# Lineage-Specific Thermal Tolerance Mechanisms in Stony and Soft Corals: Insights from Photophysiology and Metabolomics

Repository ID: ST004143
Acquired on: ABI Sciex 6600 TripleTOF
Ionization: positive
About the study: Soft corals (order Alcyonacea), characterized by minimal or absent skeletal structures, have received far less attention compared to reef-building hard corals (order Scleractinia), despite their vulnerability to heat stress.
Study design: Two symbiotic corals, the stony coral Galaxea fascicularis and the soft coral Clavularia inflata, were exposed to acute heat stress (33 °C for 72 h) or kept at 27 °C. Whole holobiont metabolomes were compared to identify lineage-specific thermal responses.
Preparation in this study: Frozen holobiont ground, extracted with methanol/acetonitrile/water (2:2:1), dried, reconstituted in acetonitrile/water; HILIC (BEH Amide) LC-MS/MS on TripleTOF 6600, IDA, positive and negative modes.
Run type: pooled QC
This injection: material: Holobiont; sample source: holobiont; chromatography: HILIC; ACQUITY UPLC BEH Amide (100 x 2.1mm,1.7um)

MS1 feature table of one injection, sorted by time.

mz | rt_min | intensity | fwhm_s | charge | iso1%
133.061 | 0.22 | 1.4e6 | 17 | - | -
112.062 | 0.28 | 5.1e6 | 8 | - | -
125.082 | 0.29 | 1.2e7 | 11 | - | -
776.228 | 0.33 | 3.4e6 | 3 | 1 | 40
780.223 | 0.33 | 1.8e6 | 3 | - | -
858.182 | 0.33 | 1.6e6 | 3 | - | -
856.185 | 0.33 | 1.6e6 | 3 | - | -
774.232 | 0.33 | 1.4e6 | 3 | - | -
832.326 | 0.36 | 1.2e7 | 3 | 1 | 43
943.357 | 0.36 | 1.0e7 | 2 | 1 | 43
957.373 | 0.36 | 6.0e6 | 2 | - | -
630.241 | 0.36 | 5.8e6 | 3 | - | -
899.331 | 0.36 | 5.4e6 | 2 | - | -
209.056 | 0.36 | 5.1e6 | 3 | - | -
573.231 | 0.36 | 3.7e6 | 3 | - | -
761.302 | 0.36 | 3.3e6 | 3 | - | -
237.087 | 0.36 | 2.6e6 | 2 | - | -
813.292 | 0.36 | 1.6e6 | 3 | - | -
448.183 | 0.37 | 1.3e7 | 3 | 1 | 24
836.320 | 0.37 | 1.1e7 | 3 | 1 | 39
423.187 | 0.37 | 1.1e7 | 3 | - | -
509.188 | 0.37 | 1.0e7 | 4 | - | -
414.127 | 0.37 | 9.4e6 | 3 | - | -
711.272 | 0.37 | 7.1e6 | 3 | - | -
760.269 | 0.37 | 6.5e6 | 6 | 1 | 35
364.114 | 0.37 | 6.3e6 | 3 | - | -
464.166 | 0.37 | 6.0e6 | 4 | - | -
1044.366 | 0.37 | 5.9e6 | 3 | - | -
729.262 | 0.37 | 5.7e6 | 3 | - | -
568.226 | 0.37 | 5.5e6 | 5 | 1 | 31
523.204 | 0.37 | 4.9e6 | 3 | - | -
747.285 | 0.37 | 4.6e6 | 3 | - | -
604.215 | 0.37 | 4.6e6 | 2 | - | -
427.183 | 0.37 | 4.4e6 | 4 | - | -
525.139 | 0.37 | 4.3e6 | 3 | - | -
490.194 | 0.37 | 4.2e6 | 3 | - | -
1058.384 | 0.37 | 4.2e6 | 4 | 1 | 66
1000.340 | 0.37 | 4.1e6 | 3 | - | -
534.220 | 0.37 | 4.1e6 | 3 | - | -
548.235 | 0.37 | 4.1e6 | 3 | - | -
342.118 | 0.37 | 3.6e6 | 3 | - | -
637.257 | 0.37 | 3.3e6 | 3 | - | -
703.297 | 0.37 | 3.2e6 | 5 | - | -
346.103 | 0.37 | 3.2e6 | 3 | - | -
436.171 | 0.37 | 3.0e6 | 3 | - | -
434.167 | 0.37 | 2.9e6 | 5 | - | -
613.213 | 0.37 | 2.6e6 | 5 | - | -
505.193 | 0.37 | 2.6e6 | 3 | - | -
518.225 | 0.37 | 2.2e6 | 3 | - | -
488.165 | 0.37 | 2.2e6 | 5 | - | -
1053.368 | 0.37 | 2.2e6 | 3 | - | -
783.382 | 0.37 | 1.9e6 | 3 | - | -
509.165 | 0.37 | 1.9e6 | 3 | - | -
885.316 | 0.37 | 1.8e6 | 5 | - | -
869.331 | 0.37 | 1.5e6 | 3 | - | -
914.304 | 0.38 | 1.5e7 | 3 | 1 | 42
919.317 | 0.38 | 1.5e7 | 5 | 1 | 48
928.320 | 0.38 | 1.3e7 | 3 | - | -
622.237 | 0.38 | 1.2e7 | 3 | 1 | 31
1028.373 | 0.38 | 9.5e6 | 4 | 1 | 51
443.178 | 0.38 | 9.4e6 | 4 | - | -
1042.389 | 0.38 | 5.8e6 | 4 | 1 | 56
1014.358 | 0.38 | 5.1e6 | 5 | 1 | 56
416.085 | 0.38 | 4.3e6 | 3 | - | -
381.141 | 0.38 | 4.2e6 | 4 | - | -
376.162 | 0.38 | 3.9e6 | 6 | - | -
674.237 | 0.38 | 3.2e6 | 6 | - | -
896.332 | 0.38 | 3.2e6 | 6 | - | -
689.281 | 0.38 | 2.3e6 | 3 | - | -
875.293 | 0.39 | 9.9e6 | 4 | 1 | 45
422.156 | 0.39 | 3.7e6 | 5 | - | -
675.266 | 0.39 | 2.2e6 | 4 | - | -
912.325 | 0.39 | 1.5e6 | 3 | - | -
221.056 | 0.39 | 1.2e6 | 3 | - | -
654.213 | 0.40 | 1.5e7 | 3 | 1 | 39
616.225 | 0.40 | 1.4e7 | 3 | - | -
668.221 | 0.40 | 9.4e6 | 4 | - | -
554.151 | 0.40 | 9.3e6 | 3 | - | -
71.804 | 0.40 | 7.0e6 | 3 | - | -
483.149 | 0.40 | 6.7e6 | 5 | 1 | 35
532.168 | 0.40 | 6.2e6 | 5 | - | -
757.268 | 0.40 | 5.7e6 | 7 | 1 | 44
570.124 | 0.40 | 5.6e6 | 3 | - | -
511.206 | 0.40 | 5.2e6 | 5 | - | -
378.130 | 0.40 | 4.2e6 | 5 | - | -
843.304 | 0.40 | 3.7e6 | 7 | 1 | 55
406.161 | 0.40 | 3.5e6 | 3 | - | -
923.403 | 0.40 | 3.5e6 | 3 | - | -
657.224 | 0.40 | 3.5e6 | 4 | - | -
640.189 | 0.40 | 3.2e6 | 5 | - | -
225.112 | 0.40 | 3.1e6 | 3 | - | -
701.251 | 0.40 | 2.8e6 | 4 | - | -
71.803 | 0.40 | 2.5e6 | 3 | - | -
585.160 | 0.40 | 2.4e6 | 4 | - | -
687.236 | 0.40 | 2.3e6 | 4 | - | -
721.263 | 0.40 | 2.1e6 | 7 | - | -
460.113 | 0.40 | 2.0e6 | 5 | - | -
408.140 | 0.40 | 1.9e6 | 5 | - | -
89.253 | 0.40 | 1.2e6 | 3 | - | -
542.199 | 0.41 | 1.6e7 | 4 | 1 | 29
557.173 | 0.41 | 1.5e7 | 3 | 1 | 25
425.167 | 0.41 | 1.1e7 | 3 | 1 | 32
516.173 | 0.41 | 8.5e6 | 3 | 1 | 26
563.198 | 0.41 | 8.4e6 | 3 | 1 | 33
478.146 | 0.41 | 8.3e6 | 3 | - | -
581.209 | 0.41 | 8.1e6 | 4 | - | -
775.242 | 0.41 | 7.3e6 | 4 | 1 | 47
497.188 | 0.41 | 6.8e6 | 4 | - | -
465.150 | 0.41 | 6.8e6 | 3 | - | -
499.123 | 0.41 | 6.6e6 | 5 | 1 | 31
641.222 | 0.41 | 5.6e6 | 5 | 1 | 33
649.209 | 0.41 | 5.1e6 | 3 | - | -
536.151 | 0.41 | 5.1e6 | 3 | - | -
618.206 | 0.41 | 4.8e6 | 5 | - | -
602.209 | 0.41 | 4.8e6 | 3 | - | -
720.273 | 0.41 | 4.8e6 | 5 | - | -
684.189 | 0.41 | 4.1e6 | 3 | - | -
732.236 | 0.41 | 3.8e6 | 5 | - | -
610.199 | 0.41 | 3.8e6 | 3 | - | -
723.360 | 0.41 | 3.8e6 | 3 | - | -
657.350 | 0.41 | 3.7e6 | 5 | - | -
527.287 | 0.41 | 3.4e6 | 5 | - | -
606.241 | 0.41 | 2.9e6 | 4 | - | -
429.102 | 0.41 | 2.9e6 | 3 | - | -
718.220 | 0.41 | 2.8e6 | 4 | - | -
723.273 | 0.41 | 2.8e6 | 5 | - | -
643.210 | 0.41 | 2.7e6 | 3 | - | -
515.139 | 0.41 | 2.6e6 | 3 | - | -
464.180 | 0.41 | 2.5e6 | 3 | - | -
835.376 | 0.41 | 2.3e6 | 3 | - | -
798.354 | 0.41 | 2.3e6 | 3 | - | -
279.098 | 0.41 | 2.3e6 | 3 | - | -
621.205 | 0.42 | 1.6e7 | 5 | 1 | 23
543.170 | 0.42 | 1.2e7 | 3 | - | -
514.167 | 0.42 | 9.5e6 | 3 | - | -
559.143 | 0.42 | 9.3e6 | 3 | - | -
399.151 | 0.42 | 8.5e6 | 4 | - | -
73.802 | 0.42 | 8.4e6 | 2 | - | -
410.131 | 0.42 | 8.2e6 | 3 | - | -
481.193 | 0.42 | 8.0e6 | 4 | - | -
429.162 | 0.42 | 7.9e6 | 2 | - | -
584.221 | 0.42 | 7.1e6 | 3 | - | -
522.138 | 0.42 | 7.0e6 | 3 | - | -
746.252 | 0.42 | 6.9e6 | 4 | - | -
787.278 | 0.42 | 6.3e6 | 4 | - | -
75.359 | 0.42 | 5.8e6 | 3 | - | -
730.259 | 0.42 | 5.5e6 | 8 | - | -
773.259 | 0.42 | 5.0e6 | 3 | - | -
477.162 | 0.42 | 5.0e6 | 4 | - | -
395.109 | 0.42 | 4.8e6 | 3 | - | -
86.475 | 0.42 | 3.9e6 | 3 | - | -
736.231 | 0.42 | 3.8e6 | 4 | - | -
561.182 | 0.42 | 3.2e6 | 5 | - | -
483.209 | 0.42 | 3.0e6 | 5 | - | -
467.178 | 0.42 | 2.8e6 | 5 | - | -
547.204 | 0.42 | 2.6e6 | 5 | - | -
453.162 | 0.42 | 2.4e6 | 6 | - | -
385.041 | 0.42 | 1.8e6 | 5 | - | -
634.196 | 0.42 | 1.7e6 | 3 | - | -
233.056 | 0.42 | 1.7e6 | 3 | - | -
592.225 | 0.42 | 1.5e6 | 4 | - | -
540.193 | 0.44 | 8.8e6 | 3 | - | -
1026.395 | 0.44 | 7.2e6 | 3 | 1 | 54
477.198 | 0.44 | 6.9e6 | 5 | - | -
748.305 | 0.44 | 6.4e6 | 3 | - | -
543.230 | 0.44 | 5.4e6 | 5 | - | -
894.325 | 0.44 | 5.0e6 | 3 | - | -
529.166 | 0.44 | 4.7e6 | 3 | - | -
575.199 | 0.44 | 4.0e6 | 5 | - | -
435.151 | 0.44 | 3.7e6 | 3 | - | -
604.223 | 0.44 | 3.6e6 | 3 | - | -
492.209 | 0.44 | 3.6e6 | 3 | - | -
725.214 | 0.44 | 3.1e6 | 3 | - | -
365.134 | 0.44 | 3.1e6 | 4 | - | -
614.216 | 0.44 | 2.9e6 | 5 | - | -
631.225 | 0.44 | 2.8e6 | 5 | - | -
486.172 | 0.44 | 2.4e6 | 4 | - | -
567.194 | 0.44 | 2.4e6 | 3 | - | -
339.119 | 0.44 | 1.9e6 | 5 | - | -
369.067 | 0.44 | 1.6e6 | 3 | - | -
676.246 | 0.45 | 1.2e7 | 5 | 1 | 28
367.125 | 0.45 | 9.3e6 | 3 | - | -
605.209 | 0.45 | 7.8e6 | 5 | 1 | 39
619.225 | 0.45 | 7.4e6 | 5 | - | -
494.178 | 0.45 | 7.3e6 | 3 | - | -
529.214 | 0.45 | 5.7e6 | 5 | - | -
555.183 | 0.45 | 5.1e6 | 3 | - | -
652.323 | 0.45 | 4.9e6 | 3 | - | -
154.014 | 0.45 | 4.2e6 | 3 | - | -
857.321 | 0.45 | 4.1e6 | 8 | 1 | 49
873.310 | 0.45 | 4.0e6 | 5 | - | -
744.274 | 0.45 | 3.9e6 | 4 | 1 | 45
650.307 | 0.45 | 3.8e6 | 3 | - | -
72.581 | 0.45 | 3.5e6 | 5 | - | -
716.242 | 0.45 | 3.5e6 | 3 | - | -
496.281 | 0.45 | 2.8e6 | 7 | - | -
382.124 | 0.46 | 1.1e7 | 3 | - | -
648.214 | 0.46 | 9.6e6 | 3 | - | -
525.147 | 0.46 | 9.6e6 | 3 | - | -
589.214 | 0.46 | 7.6e6 | 3 | - | -
432.177 | 0.46 | 6.1e6 | 2 | - | -
426.151 | 0.46 | 5.6e6 | 7 | - | -
746.289 | 0.46 | 4.9e6 | 3 | - | -
407.120 | 0.46 | 4.8e6 | 5 | - | -
214.071 | 0.46 | 4.7e6 | 3 | - | -
449.167 | 0.46 | 4.3e6 | 3 | - | -
554.285 | 0.46 | 4.2e6 | 4 | - | -
580.302 | 0.46 | 4.0e6 | 3 | - | -
607.189 | 0.46 | 4.0e6 | 5 | - | -
74.139 | 0.46 | 3.9e6 | 4 | - | -
437.131 | 0.46 | 3.8e6 | 3 | - | -
228.087 | 0.46 | 3.8e6 | 3 | - | -
598.225 | 0.46 | 3.5e6 | 4 | - | -
1158.437 | 0.46 | 3.1e6 | 3 | - | -
740.238 | 0.46 | 2.1e6 | 5 | - | -
71.024 | 0.46 | 1.7e6 | 4 | - | -
404.109 | 0.46 | 1.6e6 | 6 | - | -
482.177 | 0.47 | 1.6e7 | 3 | 1 | 26
748.267 | 0.47 | 1.1e7 | 5 | 1 | 39
623.220 | 0.47 | 6.8e6 | 4 | - | -
1072.399 | 0.47 | 6.8e6 | 4 | 1 | 64
609.240 | 0.47 | 6.0e6 | 3 | - | -
585.281 | 0.47 | 5.5e6 | 3 | - | -
769.277 | 0.47 | 5.4e6 | 6 | - | -
436.135 | 0.47 | 4.5e6 | 3 | - | -
1086.416 | 0.47 | 4.4e6 | 4 | 1 | 80
704.241 | 0.47 | 4.2e6 | 6 | - | -
450.151 | 0.47 | 4.0e6 | 5 | - | -
1001.363 | 0.47 | 4.0e6 | 3 | - | -
1015.376 | 0.47 | 3.1e6 | 4 | - | -
394.161 | 0.47 | 2.1e6 | 7 | - | -
829.388 | 0.47 | 1.8e6 | 3 | - | -
238.071 | 0.47 | 1.5e6 | 5 | - | -
690.262 | 0.48 | 1.3e7 | 5 | - | -
832.339 | 0.48 | 1.3e7 | 2 | 1 | 38
737.251 | 0.48 | 1.1e7 | 2 | - | -
831.305 | 0.48 | 9.7e6 | 3 | - | -
709.294 | 0.48 | 6.9e6 | 7 | - | -
418.161 | 0.48 | 5.9e6 | 3 | - | -
844.286 | 0.48 | 5.6e6 | 3 | - | -
721.303 | 0.48 | 4.7e6 | 4 | - | -
817.288 | 0.48 | 4.6e6 | 3 | - | -
92.925 | 0.48 | 4.5e6 | 3 | - | -
72.362 | 0.48 | 3.7e6 | 3 | - | -
603.170 | 0.49 | 1.5e7 | 3 | - | -
429.373 | 0.49 | 1.4e7 | 3 | - | -
706.257 | 0.49 | 1.3e7 | 3 | - | -
1033.389 | 0.49 | 1.1e7 | 3 | 1 | 65
577.225 | 0.49 | 1.1e7 | 5 | - | -
552.230 | 0.49 | 1.0e7 | 3 | - | -
457.193 | 0.49 | 9.7e6 | 3 | - | -
612.205 | 0.49 | 7.5e6 | 2 | - | -
692.318 | 0.49 | 3.6e6 | 3 | - | -
931.358 | 0.50 | 1.0e7 | 3 | - | -
869.417 | 0.50 | 3.8e6 | 5 | - | -
820.325 | 0.51 | 1.4e7 | 4 | - | -
772.305 | 0.51 | 8.9e6 | 4 | - | -
892.344 | 0.51 | 8.8e6 | 3 | - | -
72.694 | 0.51 | 2.8e6 | 4 | - | -
77.811 | 0.52 | 1.4e7 | 3 | - | -
729.359 | 0.52 | 1.3e7 | 2 | 1 | 54
432.140 | 0.52 | 8.0e6 | 3 | - | -
464.166 | 0.52 | 7.3e6 | 5 | - | -
536.207 | 0.52 | 7.1e6 | 5 | - | -
707.278 | 0.52 | 7.0e6 | 3 | - | -
592.190 | 0.52 | 6.6e6 | 5 | - | -
535.281 | 0.52 | 4.9e6 | 3 | - | -
418.124 | 0.52 | 3.0e6 | 10 | - | -
76.252 | 0.53 | 1.1e7 | 3 | - | -
670.282 | 0.53 | 1.1e7 | 3 | - | -
618.328 | 0.53 | 1.1e7 | 2 | - | -
576.216 | 0.53 | 1.1e7 | 3 | - | -
674.365 | 0.53 | 1.0e7 | 3 | - | -
74.695 | 0.53 | 9.8e6 | 5 | - | -
299.201 | 0.53 | 9.0e6 | 7 | - | -
501.296 | 0.53 | 8.1e6 | 2 | - | -
597.317 | 0.53 | 6.2e6 | 4 | - | -
453.127 | 0.54 | 1.4e7 | 2 | - | -
187.014 | 0.54 | 1.2e7 | 3 | - | -
338.123 | 0.54 | 6.2e6 | 4 | - | -
393.149 | 0.54 | 5.0e6 | 11 | - | -
268.129 | 0.54 | 4.3e6 | 3 | - | -
449.244 | 0.54 | 3.0e6 | 3 | - | -
759.369 | 0.56 | 1.6e7 | 3 | - | -
641.239 | 0.56 | 1.5e7 | 9 | - | -
628.271 | 0.56 | 1.4e7 | 3 | - | -
685.334 | 0.56 | 1.2e7 | 3 | - | -
739.304 | 0.56 | 7.8e6 | 3 | - | -
505.291 | 0.56 | 7.7e6 | 3 | - | -
291.061 | 0.56 | 7.2e6 | 3 | - | -
584.245 | 0.57 | 1.4e7 | 5 | 1 | 25
198.076 | 0.57 | 1.2e7 | 5 | - | -
725.287 | 0.57 | 1.2e7 | 3 | - | -
583.413 | 0.57 | 1.2e7 | 3 | - | -
626.256 | 0.57 | 1.1e7 | 3 | - | -
773.287 | 0.57 | 1.0e7 | 3 | - | -
662.257 | 0.57 | 9.8e6 | 3 | 1 | 43
410.232 | 0.57 | 9.2e6 | 5 | - | -
538.204 | 0.57 | 7.2e6 | 4 | - | -
524.264 | 0.57 | 7.2e6 | 9 | - | -
514.203 | 0.57 | 6.7e6 | 3 | - | -
558.193 | 0.57 | 6.6e6 | 5 | - | -
582.230 | 0.57 | 6.5e6 | 5 | - | -
302.124 | 0.57 | 5.7e6 | 3 | - | -
567.195 | 0.57 | 5.2e6 | 3 | - | -
581.399 | 0.57 | 4.0e6 | 3 | - | -
640.268 | 0.57 | 3.5e6 | 4 | - | -
586.225 | 0.58 | 1.2e7 | 7 | - | -
251.179 | 0.58 | 1.1e7 | 3 | - | -
171.065 | 0.58 | 1.1e7 | 5 | - | -
582.406 | 0.58 | 1.0e7 | 3 | - | -
279.174 | 0.58 | 9.6e6 | 3 | - | -
568.214 | 0.58 | 8.9e6 | 3 | - | -
142.050 | 0.58 | 8.4e6 | 7 | - | -
225.164 | 0.58 | 8.2e6 | 5 | - | -
514.292 | 0.58 | 7.3e6 | 3 | - | -
510.173 | 0.58 | 7.1e6 | 6 | - | -
159.117 | 0.58 | 5.9e6 | 9 | - | -
185.081 | 0.58 | 5.7e6 | 3 | - | -
441.187 | 0.58 | 5.4e6 | 4 | - | -
169.101 | 0.58 | 5.3e6 | 4 | - | -
280.264 | 0.58 | 4.9e6 | 4 | - | -
244.082 | 0.59 | 1.6e7 | 3 | - | -
353.244 | 0.59 | 1.6e7 | 3 | - | -
260.113 | 0.59 | 1.5e7 | 4 | - | -
377.134 | 0.59 | 1.5e7 | 3 | - | -
423.175 | 0.59 | 1.3e7 | 3 | - | -
273.097 | 0.59 | 1.3e7 | 3 | - | -
152.034 | 0.59 | 1.2e7 | 4 | - | -
198.040 | 0.59 | 9.0e6 | 7 | - | -
185.045 | 0.59 | 9.0e6 | 5 | - | -
216.087 | 0.59 | 8.9e6 | 3 | - | -
143.082 | 0.59 | 7.4e6 | 3 | - | -
156.066 | 0.59 | 7.2e6 | 3 | - | -
694.242 | 0.59 | 6.4e6 | 4 | - | -
753.283 | 0.59 | 6.2e6 | 3 | - | -
466.182 | 0.59 | 5.5e6 | 15 | - | -
241.071 | 0.59 | 5.4e6 | 3 | - | -
245.102 | 0.59 | 4.2e6 | 3 | - | -
140.071 | 0.59 | 3.6e6 | 3 | - | -
769.278 | 0.60 | 1.3e7 | 5 | - | -
294.097 | 0.60 | 1.2e7 | 7 | - | -
194.045 | 0.60 | 1.1e7 | 9 | - | -
312.106 | 0.60 | 1.1e7 | 10 | - | -
723.272 | 0.60 | 6.2e6 | 6 | - | -
326.123 | 0.60 | 6.0e6 | 9 | - | -
73.138 | 0.60 | 4.1e6 | 5 | - | -
358.150 | 0.61 | 1.5e7 | 3 | - | -
450.187 | 0.61 | 1.2e7 | 4 | - | -
578.175 | 0.61 | 7.7e6 | 3 | - | -
549.249 | 0.61 | 5.6e6 | 3 | - | -
119.086 | 0.61 | 4.9e6 | 7 | - | -
378.166 | 0.61 | 4.7e6 | 6 | - | -
434.156 | 0.62 | 1.6e7 | 3 | - | -
387.180 | 0.62 | 1.2e7 | 3 | - | -
460.230 | 0.62 | 1.2e7 | 3 | - | -
321.108 | 0.62 | 9.4e6 | 9 | - | -
251.066 | 0.62 | 9.2e6 | 5 | - | -
431.166 | 0.62 | 4.8e6 | 4 | - | -
459.211 | 0.63 | 1.4e7 | 2 | - | -
402.187 | 0.63 | 1.2e7 | 3 | - | -
166.014 | 0.63 | 1.1e7 | 9 | - | -
381.129 | 0.63 | 7.3e6 | 3 | - | -
105.070 | 0.63 | 5.3e6 | 8 | - | -
347.145 | 0.63 | 4.9e6 | 4 | - | -
414.151 | 0.64 | 1.6e7 | 3 | - | -
219.040 | 0.64 | 1.6e7 | 3 | - | -
355.114 | 0.64 | 1.5e7 | 3 | - | -
281.113 | 0.64 | 1.5e7 | 3 | - | -
396.177 | 0.64 | 1.5e7 | 2 | - | -
231.040 | 0.64 | 1.5e7 | 3 | - | -
203.045 | 0.64 | 1.5e7 | 3 | - | -
189.030 | 0.64 | 1.4e7 | 4 | - | -
429.150 | 0.64 | 1.4e7 | 4 | - | -
350.135 | 0.64 | 1.4e7 | 4 | - | -
217.123 | 0.64 | 1.3e7 | 3 | - | -
263.066 | 0.64 | 1.3e7 | 5 | - | -
293.077 | 0.64 | 1.3e7 | 3 | - | -
239.066 | 0.64 | 1.2e7 | 3 | - | -
261.087 | 0.64 | 1.2e7 | 4 | - | -
482.177 | 0.64 | 1.2e7 | 7 | - | -
245.056 | 0.64 | 1.1e7 | 5 | - | -
263.103 | 0.64 | 1.1e7 | 3 | - | -
525.221 | 0.64 | 1.1e7 | 4 | - | -
556.443 | 0.64 | 1.0e7 | 3 | - | -
396.140 | 0.64 | 1.0e7 | 7 | - | -
205.061 | 0.64 | 9.7e6 | 3 | - | -
173.035 | 0.64 | 9.3e6 | 5 | - | -
217.061 | 0.64 | 9.2e6 | 5 | - | -
249.087 | 0.64 | 9.2e6 | 6 | - | -
471.162 | 0.64 | 8.7e6 | 6 | - | -
443.166 | 0.64 | 8.5e6 | 7 | - | -
496.156 | 0.64 | 8.2e6 | 3 | - | -
364.150 | 0.64 | 7.9e6 | 7 | - | -
539.236 | 0.64 | 7.6e6 | 5 | - | -
201.030 | 0.64 | 7.3e6 | 4 | - | -
496.193 | 0.64 | 7.2e6 | 9 | - | -
475.342 | 0.64 | 6.7e6 | 3 | - | -
91.054 | 0.64 | 6.2e6 | 7 | - | -
411.141 | 0.64 | 6.1e6 | 3 | - | -
